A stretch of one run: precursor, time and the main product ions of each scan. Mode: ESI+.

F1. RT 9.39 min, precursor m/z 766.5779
85.0666 4.1, 146.9554 10.9, 184.0508 100.0, 185.0520 5.7, 321.3029 64.0
322.3070 14.4, 361.2633 23.7, 362.2673 8.6, 406.3017 8.6, 561.5279 5.7
562.5325 3.5, 563.5373 3.3, 583.5044 6.7, 625.5203 4.2, 707.5023 23.8
708.4995 9.7, 709.5120 8.2, 766.5747 18.3

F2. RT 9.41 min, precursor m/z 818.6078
86.0606 4.7, 146.9549 27.7, 184.0509 40.3, 497.3947 3.7, 613.5544 13.8
614.5595 5.7, 635.5377 33.7, 636.5444 15.2, 637.5451 4.1, 757.5200 4.2
758.5193 2.7, 759.5333 100.0, 760.5377 53.1, 761.5385 12.9, 798.5940 6.0
799.5943 3.1, 816.6037 18.3, 818.6089 70.4

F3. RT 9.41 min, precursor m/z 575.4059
81.0341 1.8, 101.0365 1.2, 107.0529 1.0, 119.0556 1.5, 145.0753 1.3
149.0678 0.8, 151.0881 0.9, 179.0804 0.9, 223.0899 0.9, 317.1933 1.8
323.1871 3.2, 324.1849 1.1, 325.2032 2.0, 572.5341 0.9, 573.3905 2.7
573.4465 3.9, 573.4913 2.3, 575.4056 100.0

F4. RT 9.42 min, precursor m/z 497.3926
253.0252 1.0, 262.2321 0.5, 291.1549 0.6, 300.3089 0.8, 309.0915 0.8
365.1591 1.0, 371.2417 0.8, 494.5594 1.0, 497.3927 100.0

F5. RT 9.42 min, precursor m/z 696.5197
90.9404 2.6, 131.0556 2.4, 151.0519 3.0, 184.8661 2.5, 319.1760 6.5
377.2988 2.5, 400.2910 2.7, 438.2743 3.6, 440.2713 29.9, 441.2732 12.7
500.2734 3.0, 629.4681 3.6, 633.4512 2.9, 693.4686 5.6, 693.5183 5.7
694.4979 2.9, 694.6249 2.5, 696.5215 100.0

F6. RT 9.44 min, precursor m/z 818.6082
86.0610 5.2, 104.0733 4.0, 146.9548 26.6, 184.0504 41.1, 613.5541 13.7
614.5588 8.0, 635.5381 32.9, 636.5403 13.9, 637.5493 3.5, 757.5153 3.6
759.5327 100.0, 760.5363 57.4, 761.5406 12.7, 762.5406 3.3, 798.5897 5.3
799.5977 4.0, 816.6002 19.7, 818.6075 67.0

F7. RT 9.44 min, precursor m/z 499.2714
182.9380 2.2, 211.0715 2.3, 262.2409 3.0, 361.2716 2.2, 497.2498 3.0
497.3926 67.1, 499.2708 100.0

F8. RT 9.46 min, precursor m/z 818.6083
85.0657 3.2, 86.0609 7.7, 104.0747 4.9, 146.9553 30.2, 184.0511 37.4
613.5560 15.5, 614.5596 4.6, 635.5363 29.7, 636.5424 13.8, 637.5469 3.2
757.5162 3.5, 759.5330 100.0, 760.5366 55.8, 761.5392 12.3, 762.5458 3.6
798.5950 5.1, 816.6007 15.6, 818.6072 73.6

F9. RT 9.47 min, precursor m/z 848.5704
85.0656 13.7, 113.1009 8.1, 127.1191 12.0, 169.1720 7.3, 184.0507 100.0
253.2717 8.0, 305.1975 23.2, 309.3021 12.9, 392.2344 10.8, 428.3101 7.0
631.5304 68.0, 632.5355 21.5, 663.5574 32.9, 664.5577 12.5, 665.5899 22.3
666.5897 9.9, 667.6033 69.9, 668.6070 19.6

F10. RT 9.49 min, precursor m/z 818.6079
85.0659 3.1, 86.0608 7.0, 104.0749 4.2, 146.9551 32.1, 184.0508 46.5
613.5535 13.3, 614.5585 8.6, 635.5378 33.7, 636.5401 14.1, 637.5443 4.3
757.5187 4.9, 758.5208 2.4, 759.5347 100.0, 760.5356 48.4, 761.5396 16.2
798.5988 6.8, 816.6021 16.8, 818.6077 79.7

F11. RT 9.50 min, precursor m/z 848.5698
99.0840 6.6, 113.1012 6.4, 155.1528 8.7, 183.1878 6.2, 184.0497 100.0
253.2746 6.6, 305.1996 23.9, 306.1992 6.5, 309.3015 10.8, 392.2356 7.7
425.2950 7.8, 631.5284 50.5, 632.5352 26.1, 663.5546 30.2, 664.5576 8.0
665.5883 18.8, 667.6033 60.6, 668.6064 23.9

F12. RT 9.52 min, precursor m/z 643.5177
95.0508 3.6, 126.0020 3.1, 133.0741 3.1, 245.2103 4.7, 256.2490 4.4
262.2373 63.9, 263.2414 13.4, 264.2520 5.5, 280.2486 27.0, 281.2542 4.6
334.2982 4.0, 500.4786 100.0, 501.4822 36.6, 502.4893 11.3, 518.4900 100.0
519.4948 36.8, 520.5026 18.9, 625.5081 5.2

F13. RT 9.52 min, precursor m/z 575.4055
95.0515 0.9, 119.0560 0.8, 135.0887 0.6, 157.0741 0.8, 161.1042 0.7
171.0967 0.6, 175.1221 0.7, 277.1643 0.7, 299.1481 0.6, 299.1847 0.7
317.1618 0.8, 323.1873 3.7, 325.1962 0.6, 555.3975 0.9, 557.3970 0.7
572.4420 1.4, 573.4455 4.1, 575.4050 100.0

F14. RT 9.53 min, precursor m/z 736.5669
109.0696 8.7, 119.0549 7.1, 121.0707 4.8, 133.0717 5.6, 147.0902 5.3
164.0218 4.8, 175.1262 4.8, 182.0345 22.0, 184.0503 21.2, 203.1604 7.8
307.2870 8.2, 361.2631 100.0, 362.2668 22.6, 376.2894 18.8, 377.2883 5.8
432.3203 14.9, 613.5558 11.8, 736.5564 4.5

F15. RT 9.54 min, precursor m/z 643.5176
126.0019 3.9, 245.2107 5.2, 256.2479 5.1, 262.2370 69.7, 263.2398 16.0
264.2523 9.3, 280.2494 31.2, 281.2526 6.5, 334.2991 5.9, 500.4796 100.0
501.4815 39.7, 502.4920 14.5, 503.4954 4.0, 518.4899 98.4, 519.4949 37.3
520.5025 13.9, 625.5085 4.1, 641.4645 3.7

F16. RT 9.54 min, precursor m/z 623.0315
289.9294 4.3, 331.9430 9.8, 351.9498 6.3, 393.9632 16.9, 413.9705 11.5
415.9647 8.9, 455.9832 15.0, 457.9799 5.1, 475.9891 14.9, 477.9844 25.9
540.0044 80.2, 541.0075 9.2, 558.0146 26.4, 623.0320 100.0

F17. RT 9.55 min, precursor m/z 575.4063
107.0540 1.0, 121.0694 1.1, 137.0670 0.9, 157.0742 1.0, 173.1080 1.1
184.8672 0.9, 187.0884 1.0, 189.1094 1.1, 293.1926 0.9, 299.1537 1.5
317.1592 1.0, 319.1769 0.9, 323.1885 8.0, 555.4102 1.3, 572.4349 2.3
573.4225 6.5, 573.5069 2.0, 575.4062 100.0

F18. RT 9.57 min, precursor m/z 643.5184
95.0519 4.8, 109.0712 4.4, 126.0014 3.7, 133.0717 3.5, 245.2083 3.5
256.2477 5.5, 262.2376 64.6, 263.2396 13.7, 264.2538 8.6, 280.2499 29.4
281.2532 4.5, 500.4791 100.0, 501.4819 39.4, 502.4917 14.6, 518.4905 93.4
519.4932 37.1, 520.5031 14.8, 641.4757 5.6

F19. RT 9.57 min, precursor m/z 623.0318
269.9223 3.9, 289.9304 4.4, 329.9496 3.6, 331.9416 8.8, 351.9513 6.3
353.9444 5.0, 393.9634 18.5, 413.9695 10.5, 415.9646 10.2, 455.9820 14.3
457.9806 4.2, 475.9907 15.8, 477.9840 29.6, 540.0031 78.2, 541.0062 8.8
558.0146 23.9, 623.0318 100.0

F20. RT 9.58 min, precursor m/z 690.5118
169.9719 1.7, 184.8649 1.0, 236.1413 0.8, 275.1819 1.6, 325.2625 0.9
374.2933 13.6, 375.3014 3.2, 376.3060 2.0, 438.2946 35.6, 439.3001 7.3
440.2977 3.0, 626.5115 28.6, 627.5148 11.6, 628.5179 1.9, 675.4913 0.8
687.4793 6.6, 688.4863 2.9, 690.5116 100.0

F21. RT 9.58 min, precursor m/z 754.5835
119.0543 11.2, 159.0935 10.9, 184.0509 22.6, 257.2117 17.9, 274.2410 31.4
307.2904 21.1, 349.1900 15.8, 361.2635 60.4, 363.2794 17.3, 432.2970 17.5
574.5176 12.1, 613.5577 25.9, 614.5556 23.9, 687.4821 12.3, 688.5524 32.7
689.5482 10.8, 751.5237 9.9, 752.5500 100.0

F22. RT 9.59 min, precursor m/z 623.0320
289.9296 6.0, 329.9489 4.1, 331.9428 9.6, 351.9504 8.1, 353.9447 4.2
393.9622 21.3, 395.9583 4.1, 413.9700 13.7, 415.9636 10.3, 455.9815 18.6
457.9803 5.3, 475.9890 17.2, 477.9849 32.9, 540.0025 85.9, 541.0040 11.0
558.0146 24.6, 559.0191 4.0, 623.0315 100.0

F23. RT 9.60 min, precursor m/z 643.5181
109.0690 5.0, 245.2073 4.5, 256.2487 3.7, 262.2374 68.0, 263.2399 11.8
264.2523 11.4, 280.2495 27.3, 334.2982 4.1, 500.4789 100.0, 501.4812 38.2
502.4916 20.5, 503.4957 4.8, 518.4899 97.9, 519.4927 41.7, 520.5022 21.3
521.5079 4.6, 625.5081 6.8, 641.4744 4.4

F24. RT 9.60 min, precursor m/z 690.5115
169.9717 2.1, 325.2602 2.3, 374.2940 16.0, 375.2982 5.6, 376.3107 2.8
383.2066 1.4, 385.2263 3.5, 386.2315 1.7, 387.2420 1.6, 438.2945 38.0
439.2961 7.8, 440.2917 3.2, 626.5119 35.3, 627.5187 14.6, 628.5175 3.1
687.4813 17.1, 688.4871 6.7, 690.5107 100.0

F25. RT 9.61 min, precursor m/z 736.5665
91.0195 8.0, 129.0252 9.9, 147.0866 9.0, 182.0354 52.4, 184.0531 30.6
185.1111 8.3, 187.1246 10.0, 203.1581 19.2, 307.2873 18.8, 361.2644 100.0
362.2686 39.7, 376.2874 30.1, 432.3185 17.5, 468.2797 7.7, 611.5411 8.4
613.5569 12.6, 614.5533 8.7, 718.5488 8.6

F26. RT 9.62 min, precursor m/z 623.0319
269.9211 4.3, 289.9288 5.9, 331.9415 11.8, 351.9503 8.7, 353.9457 3.9
373.9553 4.1, 393.9612 20.8, 395.9583 5.3, 413.9689 13.9, 415.9664 11.2
455.9829 16.2, 457.9796 6.3, 475.9885 20.4, 477.9846 34.4, 540.0027 87.7
541.0075 10.1, 558.0148 31.3, 623.0315 100.0

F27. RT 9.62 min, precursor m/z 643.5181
119.0570 4.3, 121.0722 4.3, 262.2374 69.0, 263.2424 11.8, 264.2534 10.6
280.2492 24.0, 281.2516 7.9, 334.2970 4.1, 356.1841 8.8, 500.4785 94.2
501.4825 35.6, 502.4897 19.5, 503.4977 6.2, 518.4897 100.0, 519.4935 38.1
520.5031 19.5, 521.5073 5.8, 641.4805 4.0

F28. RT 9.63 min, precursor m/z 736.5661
121.0692 9.3, 133.0742 9.3, 164.0238 7.9, 182.0345 48.7, 184.0506 39.2
203.1586 22.5, 269.2104 12.6, 307.2846 18.7, 361.2632 100.0, 362.2678 31.8
376.2894 30.7, 377.2941 9.2, 432.3159 11.3, 433.3195 7.5, 468.2833 8.8
611.5407 8.6, 613.5562 17.5, 733.5316 8.5

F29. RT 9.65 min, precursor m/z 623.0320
269.9209 4.4, 289.9291 6.3, 331.9423 9.2, 333.9402 4.4, 351.9506 9.7
353.9460 3.9, 393.9631 22.1, 413.9697 10.8, 415.9653 10.6, 455.9826 17.8
457.9786 5.0, 475.9881 16.7, 477.9852 30.3, 478.9862 4.4, 540.0024 85.9
541.0060 9.8, 558.0154 26.7, 623.0313 100.0

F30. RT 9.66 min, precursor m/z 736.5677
91.0182 6.1, 107.0543 6.1, 133.0738 8.0, 175.1241 6.2, 182.0356 25.1
184.0526 17.8, 203.1591 16.3, 307.2859 13.9, 361.2646 100.0, 362.2675 18.6
376.2872 24.0, 377.2910 7.1, 432.3167 20.1, 433.3166 8.1, 611.5425 9.2
613.5590 9.1, 733.5671 6.4, 736.5636 6.5

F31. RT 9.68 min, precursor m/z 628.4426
323.1855 5.3, 325.2000 2.4, 327.2189 1.7, 373.2260 3.8, 428.3650 1.3
567.4368 2.7, 568.4442 1.8, 625.4326 1.3, 625.5225 1.5, 626.5327 3.3
628.4417 100.0

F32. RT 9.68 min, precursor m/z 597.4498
339.1820 24.9, 340.1856 5.2, 341.1975 18.4, 342.2017 3.4, 343.2134 3.1
594.4186 3.6, 595.4326 86.9, 597.4472 100.0

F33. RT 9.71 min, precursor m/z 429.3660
90.9419 11.9, 137.0682 11.1, 149.0696 23.0, 162.0414 8.1, 163.0883 13.1
165.0655 100.0, 166.0699 11.9, 177.0667 18.3, 178.0703 7.1, 184.0516 11.0
184.8682 6.9, 191.0855 9.0, 205.1017 17.5, 233.1337 7.3, 367.1749 8.2
411.3483 7.3, 427.2959 16.5, 429.3655 8.0

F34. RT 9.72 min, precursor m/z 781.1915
184.0506 100.0, 185.0528 7.6, 223.0464 4.7, 262.2365 3.5, 299.0547 3.9
301.0483 3.6, 355.0591 9.1, 356.0565 4.4, 357.0647 4.8, 373.0906 4.4
500.4778 4.2, 639.5417 6.1, 713.5002 3.3, 723.5300 5.0, 778.5652 4.2
778.6281 3.3, 779.5237 5.4, 781.1899 81.3

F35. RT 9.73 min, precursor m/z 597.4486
173.1078 1.1, 277.1627 1.7, 323.1888 5.1, 324.1902 1.2, 339.1816 8.0
340.1814 1.9, 341.1984 24.5, 342.2008 7.4, 343.2170 2.4, 344.2155 1.2
551.4390 1.0, 594.4279 3.4, 595.4338 50.6, 597.4475 100.0

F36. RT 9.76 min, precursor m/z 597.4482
277.1628 4.2, 323.1877 2.7, 339.1819 8.9, 340.1848 2.3, 341.1990 30.7
342.2009 7.9, 343.2140 7.7, 581.4475 1.5, 594.4128 5.0, 595.4320 71.1
597.4470 100.0

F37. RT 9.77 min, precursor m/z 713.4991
297.1703 3.4, 325.2591 6.6, 326.2665 3.5, 369.1943 23.8, 370.1941 4.8
387.2012 3.5, 390.2878 3.7, 429.2179 14.3, 454.2920 5.8, 647.5443 4.6
653.4811 7.2, 654.4877 3.6, 710.5410 25.2, 710.6318 3.9, 711.4985 3.9
711.5476 12.9, 711.6130 3.6, 713.4966 100.0

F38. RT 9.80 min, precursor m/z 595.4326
237.0593 4.9, 313.2606 4.2, 323.1868 8.3, 324.1854 3.4, 337.1642 6.7
339.1820 32.4, 339.2876 7.9, 340.1839 6.4, 341.1961 24.1, 342.2017 3.7
343.2120 13.5, 577.4193 5.5, 581.4490 3.2, 592.4463 6.8, 592.6728 7.3
593.4181 37.9, 593.6768 5.1, 595.4339 100.0

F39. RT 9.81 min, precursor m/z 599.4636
158.9381 1.8, 325.2028 1.9, 340.1850 4.9, 341.1973 21.8, 342.2008 5.2
343.2134 27.8, 344.2205 7.7, 345.2289 3.0, 555.4729 2.7, 581.4391 1.8
582.4679 2.2, 596.4362 18.6, 597.4469 81.5, 599.4630 100.0

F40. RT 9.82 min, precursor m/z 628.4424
84.9929 1.2, 323.1870 6.9, 324.1911 1.5, 325.2027 2.8, 327.2214 1.4
341.1965 1.3, 343.2156 2.0, 371.2127 4.1, 372.2153 1.3, 373.2261 4.8
625.0390 1.7, 625.4504 3.2, 625.5269 1.7, 626.4538 2.8, 626.5309 4.1
628.4433 100.0

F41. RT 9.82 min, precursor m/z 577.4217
81.0345 3.8, 107.0526 3.3, 109.0699 2.1, 121.0705 4.1, 133.0733 4.6
145.0724 2.1, 161.1065 2.7, 243.1940 2.7, 260.2229 3.1, 280.2458 4.6
319.2097 2.3, 321.1773 4.5, 323.1847 9.6, 325.2052 5.9, 574.4801 11.2
575.4048 13.3, 575.4783 7.3, 577.4212 100.0

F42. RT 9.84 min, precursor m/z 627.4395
84.9941 2.4, 95.0513 1.3, 323.1848 4.0, 325.2030 3.1, 326.2050 1.6
343.2202 1.5, 357.1942 1.2, 369.1980 1.7, 371.2098 2.0, 373.2261 5.3
374.2241 1.2, 542.0095 2.9, 624.0338 10.8, 624.5249 5.2, 625.0383 3.3
625.4349 5.5, 625.5162 5.2, 627.4391 100.0

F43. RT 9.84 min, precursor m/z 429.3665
135.0501 3.7, 137.0686 4.2, 149.0702 11.8, 151.0482 6.5, 163.0876 17.7
165.0666 100.0, 166.0693 11.7, 167.0461 9.6, 173.0727 3.6, 175.0878 6.4
177.0679 18.9, 191.0848 23.3, 192.0894 4.1, 201.1066 4.9, 205.1021 21.3
219.1197 10.2, 233.1353 4.6, 429.3659 17.4

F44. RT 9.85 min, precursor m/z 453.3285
184.8687 2.3, 187.0139 100.0, 188.0171 11.0, 189.0178 2.9, 300.3137 2.2
453.3272 14.0

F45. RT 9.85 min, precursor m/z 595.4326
173.0682 4.0, 321.1714 6.6, 323.1863 30.7, 324.1864 4.9, 337.1673 6.7
337.1977 6.2, 339.1821 36.1, 339.2899 5.8, 340.1847 16.2, 341.1978 20.5
342.1988 4.5, 343.2132 6.9, 441.3268 3.6, 592.4395 10.5, 592.6720 14.8
593.4334 20.5, 593.6744 5.6, 595.4337 100.0

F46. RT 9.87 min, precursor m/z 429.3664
121.0698 4.7, 137.0697 7.5, 149.0685 14.9, 159.0916 5.2, 163.0878 18.5
165.0662 100.0, 173.1099 4.8, 175.0873 6.0, 177.0677 13.8, 178.0729 4.3
184.0510 4.8, 189.1048 5.6, 191.0847 13.8, 205.1022 18.2, 219.1208 10.0
275.1839 4.0, 427.2912 11.4, 429.3665 11.6

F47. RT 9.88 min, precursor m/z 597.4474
277.1648 3.5, 321.1696 6.0, 323.1844 15.6, 324.1996 3.4, 339.1816 44.5
339.2927 3.2, 340.1884 6.7, 341.1975 18.8, 342.1981 6.1, 343.2120 11.5
345.1947 3.6, 441.3274 4.2, 555.4741 8.7, 556.4724 4.5, 577.4174 8.6
594.4448 5.1, 595.4331 72.6, 597.4468 100.0

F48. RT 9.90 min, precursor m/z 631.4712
143.0586 1.2, 158.9362 1.0, 179.1219 1.2, 325.2008 3.6, 327.2195 2.3
328.2226 1.3, 357.2042 1.9, 371.2111 1.0, 372.2202 1.0, 373.1972 1.0
373.2273 2.5, 375.2078 1.8, 375.2426 2.6, 428.3635 1.3, 628.4607 13.1
628.5390 1.5, 629.4625 24.5, 631.4708 100.0

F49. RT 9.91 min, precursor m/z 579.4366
93.0367 0.9, 95.0528 1.1, 105.0385 1.0, 109.0709 1.2, 133.0748 1.7
171.0948 1.4, 323.1877 10.7, 324.1888 1.7, 325.1959 2.3, 326.2076 2.2
327.1792 1.4, 327.2188 2.2, 339.1798 1.1, 561.4345 2.0, 562.4249 0.9
576.4034 2.8, 577.4221 45.0, 579.4364 100.0

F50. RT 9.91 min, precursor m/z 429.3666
90.9425 8.8, 105.0354 9.4, 109.0696 9.2, 149.0677 10.3, 158.9376 15.5
163.0872 28.7, 165.0676 100.0, 166.0694 28.1, 177.0672 12.4, 184.0478 13.2
191.0847 26.5, 192.0867 10.2, 201.1055 16.4, 205.1028 36.4, 233.1333 10.3
367.1971 9.4, 427.2962 15.8, 429.3670 19.9

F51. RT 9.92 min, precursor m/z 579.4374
95.0521 1.6, 105.0412 1.5, 119.0547 1.4, 121.0719 4.4, 133.0729 2.8
173.1057 1.4, 179.0850 1.8, 199.1279 1.3, 323.1863 16.3, 324.1898 4.7
325.2015 5.1, 327.1842 1.9, 327.2172 2.8, 561.4256 1.4, 576.4084 5.2
576.4681 1.4, 577.4211 57.9, 579.4366 100.0

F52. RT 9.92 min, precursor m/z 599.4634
323.1879 1.2, 325.2023 1.0, 341.1992 6.7, 342.2012 2.9, 343.2147 17.4
344.2169 6.4, 345.1938 1.3, 345.2258 1.6, 582.4523 1.2, 596.4354 9.9
597.4478 41.2, 599.4631 100.0

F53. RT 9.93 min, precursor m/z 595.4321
145.0758 3.3, 310.2964 4.7, 321.1688 3.9, 323.1860 15.4, 337.1644 3.1
339.1851 17.5, 339.2841 2.6, 340.1880 6.1, 341.1971 15.8, 342.2019 4.2
343.2143 23.0, 577.4152 2.7, 592.4439 4.7, 592.4942 8.4, 592.6737 10.3
593.4181 17.7, 593.6823 4.0, 595.4331 100.0

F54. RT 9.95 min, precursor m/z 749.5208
124.9694 1.2, 184.0505 43.9, 185.0538 3.6, 239.2203 1.2, 313.2595 2.6
321.3032 2.0, 361.2641 1.6, 383.3604 1.5, 428.3739 1.2, 493.2722 6.8
494.2752 2.2, 497.3051 18.8, 498.3084 5.1, 579.4364 1.4, 581.4556 1.3
746.5947 3.1, 747.6097 2.0, 749.5204 100.0

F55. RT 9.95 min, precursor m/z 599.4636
341.1995 6.4, 343.2135 12.4, 344.2157 2.8, 596.4350 4.8, 597.4485 100.0
599.4626 73.9

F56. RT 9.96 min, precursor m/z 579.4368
93.0350 1.2, 109.0692 0.7, 121.0688 1.1, 131.0547 0.7, 145.0702 0.7
149.0680 0.6, 161.0730 0.6, 282.2636 0.8, 296.3191 0.8, 323.1855 8.8
324.1910 1.7, 325.1749 0.7, 325.1980 1.1, 327.2182 2.1, 576.4625 1.1
577.3628 1.0, 577.4221 23.7, 579.4373 100.0

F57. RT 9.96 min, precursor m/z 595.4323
226.9350 4.2, 310.2987 8.3, 321.1696 6.5, 322.1716 5.6, 323.1861 25.2
339.1827 33.8, 340.1868 13.2, 341.1964 27.9, 342.2085 5.2, 343.2130 15.5
563.4020 6.1, 592.4311 12.2, 592.4892 4.7, 592.6749 7.0, 593.4190 17.9
593.4982 4.7, 593.6755 7.0, 595.4344 100.0

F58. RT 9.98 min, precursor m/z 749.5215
163.9848 3.9, 184.0510 100.0, 185.0541 11.9, 321.3023 4.7, 347.2509 2.3
361.2608 5.9, 383.3585 4.8, 428.3660 2.6, 493.2770 6.0, 494.2775 2.5
497.3024 12.4, 498.3054 2.8, 579.4436 3.5, 580.4390 3.4, 709.5148 3.9
746.5905 10.7, 747.6014 3.8, 749.5229 59.5

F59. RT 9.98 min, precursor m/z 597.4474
135.0906 2.0, 323.1885 4.5, 325.2025 3.2, 339.1821 28.8, 340.1872 6.7
341.1969 9.3, 343.2136 16.3, 344.2148 5.8, 594.4151 3.8, 594.4584 2.0
595.4319 99.0, 597.4474 100.0

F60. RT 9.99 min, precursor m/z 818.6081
86.0617 9.3, 127.1206 4.0, 128.1138 4.0, 146.9548 26.0, 184.0503 45.8
613.5557 14.5, 614.5597 7.2, 635.5397 23.3, 636.5436 12.5, 637.5446 4.4
749.5198 8.9, 759.5328 100.0, 760.5399 44.5, 761.5458 8.5, 815.5693 5.8
815.6488 4.5, 816.6033 7.7, 818.6062 78.2

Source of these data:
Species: Sarcophyton glaucum
Instrument: maXis
Sample: method: C18 reverse phase, ESI positive, maXis; genotype: clade F; material: soft coral tissue, dried; latitude and longitude as deposited: 7.70 N, 134.56 E; extract: dichloromethane-methanol (1:1)
Title: Sarcophyton coral samples from Palau
Keywords: coral
